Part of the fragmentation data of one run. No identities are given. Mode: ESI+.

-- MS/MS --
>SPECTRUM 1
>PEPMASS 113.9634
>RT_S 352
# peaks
80.9336 103; 90.9478 357; 113.9624 1000

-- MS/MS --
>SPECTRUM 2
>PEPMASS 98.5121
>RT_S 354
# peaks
87.0030 1000; 90.9465 380; 96.0093 529

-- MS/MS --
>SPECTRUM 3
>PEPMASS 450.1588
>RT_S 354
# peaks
285.1526 58; 303.1577 357; 329.1793 200; 345.1933 102; 347.1852 1000
348.1850 210; 409.1324 391; 410.1384 67; 411.1375 123; 426.1600 62
427.1429 793; 428.1464 215; 429.1408 58; 450.1553 56

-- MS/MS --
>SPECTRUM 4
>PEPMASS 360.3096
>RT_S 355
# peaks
104.0700 422; 127.0886 28; 148.1186 32; 159.0636 30; 207.0367 24
215.1724 27; 217.1948 27; 314.2729 25; 341.1369 109; 342.1463 60
342.2845 31; 343.2973 41; 358.2591 220; 360.3067 1000

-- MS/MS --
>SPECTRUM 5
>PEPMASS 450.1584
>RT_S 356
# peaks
181.1290 72; 220.0014 76; 303.1656 149; 329.1696 198; 345.1871 78
347.1841 1000; 348.1916 109; 407.1810 135; 409.1326 375; 410.1297 137
425.1473 108; 427.1411 623; 428.1458 125; 447.3250 75

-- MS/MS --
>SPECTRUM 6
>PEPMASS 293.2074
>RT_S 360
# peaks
160.0619 80; 196.1448 69; 203.1427 49; 229.0507 42; 231.0299 40
231.0580 40; 238.0605 44; 251.9682 56; 259.2007 54; 271.0952 211
272.1148 80; 277.2204 80; 291.1894 90; 293.2061 1000

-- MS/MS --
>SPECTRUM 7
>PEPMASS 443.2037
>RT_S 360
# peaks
142.9371 52; 159.0971 32; 195.1125 37; 230.1385 33; 270.0599 40
295.1508 32; 309.1648 35; 319.0547 35; 329.2038 65; 357.1898 43
363.2396 42; 420.2054 34; 425.3061 38; 443.2076 1000

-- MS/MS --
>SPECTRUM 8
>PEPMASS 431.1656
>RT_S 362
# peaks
111.9679 275; 113.9642 488; 131.9734 221; 169.0316 215; 211.9288 787
229.9360 193; 269.1542 245; 287.1659 1000; 288.1687 293; 385.1320 679
403.1425 667; 408.1484 966; 426.1600 817; 429.2796 229

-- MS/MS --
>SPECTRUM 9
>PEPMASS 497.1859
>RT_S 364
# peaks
89.0594 48; 133.0860 74; 205.0101 54; 236.1499 93; 249.0397 83
303.1643 69; 347.1884 47; 373.2024 159; 415.2364 54; 417.2314 1000
418.2329 181; 419.2392 108; 480.3803 42; 497.1871 391

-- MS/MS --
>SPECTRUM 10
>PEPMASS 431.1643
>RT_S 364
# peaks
113.9629 269; 177.0360 192; 229.9486 379; 287.1658 643; 288.1675 288
305.1790 219; 328.1886 341; 367.1220 248; 385.1334 219; 389.1589 461
403.1410 1000; 408.1396 213; 409.1335 184; 426.1662 328

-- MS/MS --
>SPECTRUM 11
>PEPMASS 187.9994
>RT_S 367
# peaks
98.9503 22; 116.9682 150; 123.1159 72; 131.9687 69; 134.9748 206
145.9284 137; 149.9818 83; 154.9834 70; 157.9870 81; 164.9850 799
165.9881 327; 170.1231 45; 181.9515 131; 188.0001 1000

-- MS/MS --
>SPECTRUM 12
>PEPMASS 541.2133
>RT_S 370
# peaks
205.0157 26; 249.0434 64; 275.0585 23; 347.1865 34; 373.2017 78
374.2043 35; 417.2341 162; 418.2332 46; 459.2606 48; 461.2557 1000
462.2591 209; 463.2639 48; 539.2101 32; 541.2126 624

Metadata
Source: Homo sapiens
Acquired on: maXis
Preparation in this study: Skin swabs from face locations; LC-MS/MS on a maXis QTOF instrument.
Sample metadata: material: facial skin swab; time: day 14, 88 hours after use; treatment: Colgate facial cleanser
Data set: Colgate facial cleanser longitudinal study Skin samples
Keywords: Facial cleanser, skin, temporal
